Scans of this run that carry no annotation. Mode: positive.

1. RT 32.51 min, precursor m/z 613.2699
|M/Z|Relative|
|:---|:---|
|596.178|100|
|594.678|2|
|339.979|16|
|239.177|45|

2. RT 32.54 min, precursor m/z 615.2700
|M/Z|Relative|
|:---|:---|
|607.040|2|
|598.261|100|
|597.552|16|
|596.336|2|
|559.343|3|
|341.954|11|
|341.156|8|
|339.931|6|
|328.393|3|
|241.252|10|
|240.187|11|
|239.178|32|

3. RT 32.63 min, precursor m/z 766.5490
|M/Z|Relative|
|:---|:---|
|766.559|8|
|749.557|7|
|748.551|16|
|706.506|2|
|679.544|2|
|668.484|3|
|625.534|39|
|583.389|3|
|581.568|3|
|406.246|3|
|403.259|5|
|390.273|2|
|377.297|3|
|364.312|3|
|184.012|100|

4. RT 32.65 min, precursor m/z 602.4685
|M/Z|Relative|
|:---|:---|
|593.632|7|
|585.402|8|
|584.488|16|
|583.817|4|
|570.487|100|
|567.448|4|
|546.370|16|
|545.441|3|
|529.586|3|
|528.495|3|
|515.394|5|
|476.317|4|
|346.374|4|
|345.325|7|
|342.321|5|
|341.329|5|
|321.265|4|
|319.320|6|
|314.313|9|
|313.192|10|
|265.236|8|
|263.196|6|

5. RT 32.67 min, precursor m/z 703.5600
|M/Z|Relative|
|:---|:---|
|685.662|19|
|186.032|10|
|185.015|26|
|184.032|100|

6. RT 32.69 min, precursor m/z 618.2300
|M/Z|Relative|
|:---|:---|
|609.770|9|
|601.463|61|
|600.637|100|
|599.571|47|
|582.586|14|
|581.505|8|
|574.466|12|
|562.406|70|
|561.377|30|
|558.528|18|
|543.553|14|
|455.453|8|
|342.278|22|
|341.297|85|
|339.318|17|
|308.175|8|
|280.243|19|
|279.348|11|
|277.199|15|
|265.264|12|
|241.284|11|
|240.257|8|

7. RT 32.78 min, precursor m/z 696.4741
|M/Z|Relative|
|:---|:---|
|640.380|4|
|584.321|6|
|518.494|5|
|516.476|8|
|504.475|2|
|472.192|3|
|280.263|7|
|272.258|3|
|262.253|100|
|250.252|16|
|186.077|3|
|185.077|8|
|184.073|28|

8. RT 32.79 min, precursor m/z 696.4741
|M/Z|Relative|
|:---|:---|
|679.496|61|
|678.735|8|
|648.467|3|
|640.405|23|
|639.382|3|
|584.366|2|
|534.501|42|
|518.502|11|
|516.505|100|
|504.489|7|
|262.227|6|
|184.030|4|

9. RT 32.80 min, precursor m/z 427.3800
|M/Z|Relative|
|:---|:---|
|409.285|2|
|315.201|100|
|297.161|27|
|287.195|6|
|270.202|2|
|269.162|38|
|203.069|18|
|185.094|49|
|128.988|5|

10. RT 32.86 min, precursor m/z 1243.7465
|M/Z|Relative|
|:---|:---|
|1236.043|32|
|1226.971|15|
|1217.082|24|
|1185.161|15|
|1158.862|14|
|1156.707|15|
|1103.861|17|
|1086.645|24|
|1058.869|23|
|1036.937|19|
|1002.772|13|
|902.752|20|
|898.608|15|
|858.625|31|
|781.695|34|
|704.630|100|
|703.628|16|
|678.582|53|
|580.645|21|
|566.506|40|
|458.398|14|
|366.311|25|

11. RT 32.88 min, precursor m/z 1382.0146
|M/Z|Relative|
|:---|:---|
|1323.108|6|
|887.731|5|
|861.691|7|
|789.703|2|
|763.648|2|
|718.528|17|
|705.504|2|
|704.580|100|
|703.917|5|
|692.549|12|
|678.532|100|

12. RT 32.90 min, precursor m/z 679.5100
|M/Z|Relative|
|:---|:---|
|661.497|3|
|624.010|5|
|623.400|82|
|567.349|12|
|185.043|16|
|184.050|100|

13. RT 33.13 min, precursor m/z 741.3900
|M/Z|Relative|
|:---|:---|
|725.099|2|
|724.297|100|
|722.854|3|
|682.581|6|
|678.346|4|
|617.533|3|
|605.700|3|
|604.626|3|
|600.539|27|
|599.578|2|
|378.242|2|
|365.374|3|
|265.317|2|
|184.070|6|

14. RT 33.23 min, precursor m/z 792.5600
|M/Z|Relative|
|:---|:---|
|774.493|2|
|651.503|3|
|607.592|100|
|606.623|18|
|605.606|13|
|184.016|30|

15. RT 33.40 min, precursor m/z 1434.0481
|M/Z|Relative|
|:---|:---|
|1375.002|4|
|913.628|6|
|887.600|4|
|744.646|11|
|731.594|3|
|730.554|100|
|718.551|12|
|704.532|81|

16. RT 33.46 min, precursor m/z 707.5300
|M/Z|Relative|
|:---|:---|
|187.081|3|
|186.077|25|
|185.077|34|
|184.073|100|
|125.000|5|

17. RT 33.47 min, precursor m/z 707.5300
|M/Z|Relative|
|:---|:---|
|689.525|6|
|651.451|4|
|322.215|2|
|187.094|4|
|186.000|31|
|184.996|42|
|183.999|100|

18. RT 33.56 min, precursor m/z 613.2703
|M/Z|Relative|
|:---|:---|
|596.271|100|
|595.622|10|
|594.594|2|
|557.360|7|
|339.983|16|
|327.397|3|
|239.211|51|

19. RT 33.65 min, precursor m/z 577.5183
|M/Z|Relative|
|:---|:---|
|577.522|88|
|559.444|6|
|521.344|100|
|503.467|11|
|465.254|8|
|341.363|3|
|321.252|14|
|265.212|47|
|247.221|10|
|239.157|24|
|237.173|5|
|221.236|3|
|165.103|3|
|163.166|2|
|151.077|3|
|149.118|4|
|137.052|2|
|135.045|4|
|123.042|2|
|121.066|2|

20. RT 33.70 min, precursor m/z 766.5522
|M/Z|Relative|
|:---|:---|
|749.520|13|
|748.576|25|
|707.514|5|
|706.573|7|
|679.484|47|
|668.612|4|
|626.468|3|
|625.552|79|
|624.626|3|
|623.519|3|
|607.592|2|
|583.479|3|
|581.586|4|
|406.362|4|
|403.299|16|
|392.302|3|
|377.160|4|
|375.331|10|
|364.303|6|
|269.241|3|
|184.941|10|
|184.013|100|

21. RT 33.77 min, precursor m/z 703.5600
|M/Z|Relative|
|:---|:---|
|685.578|19|
|186.056|6|
|185.050|20|
|184.044|100|

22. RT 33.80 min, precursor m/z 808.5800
|M/Z|Relative|
|:---|:---|
|791.593|4|
|790.629|69|
|749.568|4|
|678.536|3|
|667.565|7|
|666.471|4|
|654.666|3|
|650.474|17|
|649.513|8|
|648.573|3|
|623.550|5|
|621.576|6|
|537.477|5|
|482.408|18|
|185.037|5|
|184.034|100|

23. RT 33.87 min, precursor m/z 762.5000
|M/Z|Relative|
|:---|:---|
|622.226|4|
|621.507|100|
|577.556|13|
|184.017|11|

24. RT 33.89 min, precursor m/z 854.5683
|M/Z|Relative|
|:---|:---|
|837.634|7|
|836.646|34|
|835.591|4|
|820.720|2|
|819.654|3|
|818.828|3|
|795.508|12|
|794.510|19|
|780.638|4|
|777.549|3|
|670.562|3|
|669.592|14|
|655.610|85|
|654.876|3|
|634.548|4|
|580.546|3|
|568.388|4|
|526.305|3|
|308.111|2|
|184.820|4|
|183.976|100|

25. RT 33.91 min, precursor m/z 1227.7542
|M/Z|Relative|
|:---|:---|
|1209.919|100|
|1209.208|17|
|1164.776|15|
|1154.715|23|
|1136.826|16|
|1109.011|15|
|1098.785|29|
|1080.719|18|
|1042.775|18|
|1024.694|68|
|1006.777|57|
|986.638|26|
|968.599|13|
|967.687|15|
|930.689|17|
|900.751|26|
|862.834|25|
|844.743|44|
|753.791|16|
|732.649|14|
|520.579|23|
|366.167|14|

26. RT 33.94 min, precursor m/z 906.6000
|M/Z|Relative|
|:---|:---|
|895.106|12|
|889.717|18|
|888.804|100|
|870.717|17|
|847.533|26|
|844.707|9|
|832.743|27|
|808.679|19|
|765.804|16|
|754.370|12|
|744.445|8|
|721.547|20|
|679.410|13|
|651.788|10|
|647.682|13|
|646.585|52|
|645.500|11|
|622.423|10|
|605.733|14|
|521.201|12|
|307.247|12|
|283.119|11|

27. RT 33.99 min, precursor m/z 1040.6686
|M/Z|Relative|
|:---|:---|
|1022.666|100|
|878.553|5|
|860.703|11|
|698.635|2|
|554.603|5|
|536.522|20|
|518.564|4|

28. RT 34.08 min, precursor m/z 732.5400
|M/Z|Relative|
|:---|:---|
|186.014|12|
|185.012|27|
|184.019|100|

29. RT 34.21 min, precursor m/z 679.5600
|M/Z|Relative|
|:---|:---|
|662.455|3|
|661.460|74|
|623.394|100|
|607.432|5|
|605.410|6|
|595.414|14|
|567.355|15|
|186.008|8|
|184.992|26|
|184.007|93|

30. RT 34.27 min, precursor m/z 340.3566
|M/Z|Relative|
|:---|:---|
|340.359|100|
|325.053|1|
|323.290|4|
|322.318|18|
|321.366|1|
|305.318|2|
|304.296|9|
|284.166|4|
|283.220|3|
|269.288|1|
|266.196|3|
|265.236|9|
|248.196|2|
|247.204|5|
|177.091|2|
|163.094|1|
|149.086|2|
|135.062|2|
|123.086|1|
|121.065|2|
|109.146|2|
|81.075|2|

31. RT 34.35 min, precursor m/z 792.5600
|M/Z|Relative|
|:---|:---|
|774.510|4|
|651.541|4|
|607.576|100|
|606.586|19|
|605.552|13|
|183.994|24|

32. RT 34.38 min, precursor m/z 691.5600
|M/Z|Relative|
|:---|:---|
|186.077|12|
|185.077|31|
|184.073|100|

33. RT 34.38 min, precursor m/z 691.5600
|M/Z|Relative|
|:---|:---|
|673.587|18|
|635.483|2|
|186.040|15|
|185.010|33|
|184.020|100|

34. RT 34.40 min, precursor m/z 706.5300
|M/Z|Relative|
|:---|:---|
|688.540|3|
|186.018|11|
|185.011|25|
|184.011|100|

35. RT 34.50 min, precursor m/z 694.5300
|M/Z|Relative|
|:---|:---|
|186.077|12|
|185.077|26|
|184.073|100|

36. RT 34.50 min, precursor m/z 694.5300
|M/Z|Relative|
|:---|:---|
|676.529|5|
|638.406|6|
|570.557|6|
|359.248|5|
|337.266|2|
|336.214|14|
|185.998|14|
|185.009|29|
|184.017|100|

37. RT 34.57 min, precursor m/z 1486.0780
|M/Z|Relative|
|:---|:---|
|1427.122|7|
|939.697|6|
|913.632|5|
|782.683|3|
|781.645|4|
|780.612|2|
|770.696|14|
|756.570|100|
|744.643|9|
|731.687|3|
|730.647|83|
|705.638|2|

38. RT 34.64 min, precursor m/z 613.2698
|M/Z|Relative|
|:---|:---|
|596.973|3|
|596.145|100|
|594.603|6|
|557.351|25|
|556.389|3|
|488.481|3|
|339.947|17|
|327.212|16|
|269.220|3|
|239.173|44|

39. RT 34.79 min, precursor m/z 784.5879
|M/Z|Relative|
|:---|:---|
|766.576|19|
|741.471|2|
|725.536|5|
|723.540|9|
|643.543|31|
|625.536|3|
|599.506|5|
|482.364|3|
|464.346|4|
|341.285|3|
|185.999|2|
|184.973|4|
|184.024|100|

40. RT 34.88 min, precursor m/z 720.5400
|M/Z|Relative|
|:---|:---|
|702.594|9|
|596.507|3|
|362.223|19|
|360.182|2|
|359.243|6|
|186.008|9|
|185.003|27|
|184.002|100|

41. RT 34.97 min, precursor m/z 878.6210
|M/Z|Relative|
|:---|:---|
|819.483|3|
|723.611|2|
|695.500|34|
|305.981|5|
|256.819|2|
|215.149|2|
|199.015|2|
|184.073|100|
|146.982|13|

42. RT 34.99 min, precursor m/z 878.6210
|M/Z|Relative|
|:---|:---|
|861.685|8|
|860.640|100|
|820.517|4|
|819.544|70|
|742.674|2|
|716.595|3|
|698.706|4|
|695.602|15|
|693.607|4|
|605.612|13|
|579.686|17|
|578.560|4|
|577.541|16|
|554.498|4|
|536.521|27|
|518.630|4|
|184.064|3|

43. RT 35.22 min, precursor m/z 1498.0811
|M/Z|Relative|
|:---|:---|
|1439.077|6|
|963.630|4|
|901.728|6|
|806.683|6|
|794.684|15|
|781.309|4|
|780.581|100|
|732.641|12|
|718.578|82|
|692.630|3|

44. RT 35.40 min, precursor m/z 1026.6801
|M/Z|Relative|
|:---|:---|
|1009.506|4|
|1008.688|100|
|867.603|3|
|864.703|10|
|846.777|6|
|845.836|3|
|702.610|8|
|684.713|4|
|581.451|2|
|540.592|10|
|539.494|3|
|522.539|10|
|521.571|15|
|520.506|5|
|265.310|2|

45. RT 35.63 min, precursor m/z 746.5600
|M/Z|Relative|
|:---|:---|
|728.531|5|
|605.578|5|
|388.253|19|
|386.215|6|
|359.232|5|
|185.991|9|
|184.991|25|
|184.005|100|

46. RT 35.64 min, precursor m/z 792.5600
|M/Z|Relative|
|:---|:---|
|774.623|5|
|733.484|2|
|651.569|21|
|607.575|100|
|606.579|16|
|605.578|13|
|184.952|3|
|184.000|28|

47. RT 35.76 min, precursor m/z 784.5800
|M/Z|Relative|
|:---|:---|
|766.578|6|
|725.607|2|
|723.519|3|
|643.582|12|
|599.569|3|
|186.022|9|
|185.023|21|
|184.016|100|

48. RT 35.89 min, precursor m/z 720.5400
|M/Z|Relative|
|:---|:---|
|186.078|10|
|185.077|23|
|184.073|100|
|125.000|4|

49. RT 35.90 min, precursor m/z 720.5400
|M/Z|Relative|
|:---|:---|
|702.538|19|
|596.530|2|
|579.502|3|
|385.269|41|
|364.253|7|
|362.238|9|
|360.261|2|
|359.261|3|
|357.214|3|
|336.227|84|
|238.207|4|
|186.025|11|
|185.025|27|
|184.038|100|

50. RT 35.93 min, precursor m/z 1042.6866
|M/Z|Relative|
|:---|:---|
|1042.689|7|
|1024.841|11|
|880.632|42|
|718.600|14|
|557.268|3|
|556.553|100|
|538.622|27|

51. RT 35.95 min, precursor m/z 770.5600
|M/Z|Relative|
|:---|:---|
|770.570|3|
|753.557|4|
|752.491|5|
|711.474|3|
|646.513|8|
|629.581|16|
|627.581|2|
|186.010|10|
|185.029|24|
|184.019|100|

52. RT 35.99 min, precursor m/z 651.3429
|M/Z|Relative|
|:---|:---|
|634.243|100|
|632.628|5|
|596.028|3|
|595.372|75|
|594.445|4|
|539.315|6|
|459.303|2|
|403.211|2|
|357.002|3|
|341.294|6|
|321.999|37|
|295.263|79|
|277.254|9|
|193.089|4|
|184.026|4|

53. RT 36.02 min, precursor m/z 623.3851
|M/Z|Relative|
|:---|:---|
|623.385|8|
|567.322|51|
|511.260|100|
|455.197|11|
|104.107|2|

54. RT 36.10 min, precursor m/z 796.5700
|M/Z|Relative|
|:---|:---|
|779.569|3|
|778.636|9|
|737.504|3|
|655.601|13|
|611.663|3|
|523.548|3|
|459.355|4|
|436.265|4|
|405.361|3|
|392.277|3|
|186.003|9|
|185.019|22|
|184.032|100|

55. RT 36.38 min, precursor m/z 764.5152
|M/Z|Relative|
|:---|:---|
|623.502|14|
|339.289|16|
|337.273|4|
|184.073|100|
|131.085|2|
|121.101|3|
|119.085|2|
|109.101|2|
|95.085|4|
|93.070|2|

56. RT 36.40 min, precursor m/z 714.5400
|M/Z|Relative|
|:---|:---|
|655.500|11|
|574.266|3|
|573.492|71|
|502.347|3|
|476.301|2|
|184.799|2|
|184.014|100|

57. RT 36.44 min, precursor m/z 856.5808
|M/Z|Relative|
|:---|:---|
|839.511|5|
|838.567|12|
|821.541|3|
|797.530|13|
|796.618|10|
|782.660|3|
|776.548|12|
|770.516|3|
|769.536|8|
|694.800|3|
|673.483|3|
|671.657|13|
|657.594|17|
|546.478|3|
|283.017|3|
|185.074|2|
|184.009|100|

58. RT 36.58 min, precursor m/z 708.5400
|M/Z|Relative|
|:---|:---|
|690.474|4|
|652.394|8|
|359.209|6|
|350.199|17|
|185.992|14|
|184.991|31|
|183.993|100|

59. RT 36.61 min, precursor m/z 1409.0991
|M/Z|Relative|
|:---|:---|
|889.618|100|
|888.845|7|
|887.690|3|
|886.728|3|
|720.650|8|
|717.555|4|
|706.554|74|
|705.654|6|
|704.586|7|
|703.585|60|
|685.599|2|

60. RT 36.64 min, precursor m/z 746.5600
|M/Z|Relative|
|:---|:---|
|728.501|12|
|605.527|4|
|388.207|18|
|386.214|2|
|385.241|17|
|362.217|43|
|359.235|4|
|185.991|9|
|184.983|26|
|184.001|100|

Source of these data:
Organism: Homo sapiens
MS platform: LTQ Orbitrap Velos
Preparation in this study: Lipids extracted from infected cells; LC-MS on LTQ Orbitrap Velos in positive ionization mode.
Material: cells
Dose: MOI 5
Treatment: mock infection
Method: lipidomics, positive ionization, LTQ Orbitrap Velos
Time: 48 h post-infection
Strain: 2B4
Project: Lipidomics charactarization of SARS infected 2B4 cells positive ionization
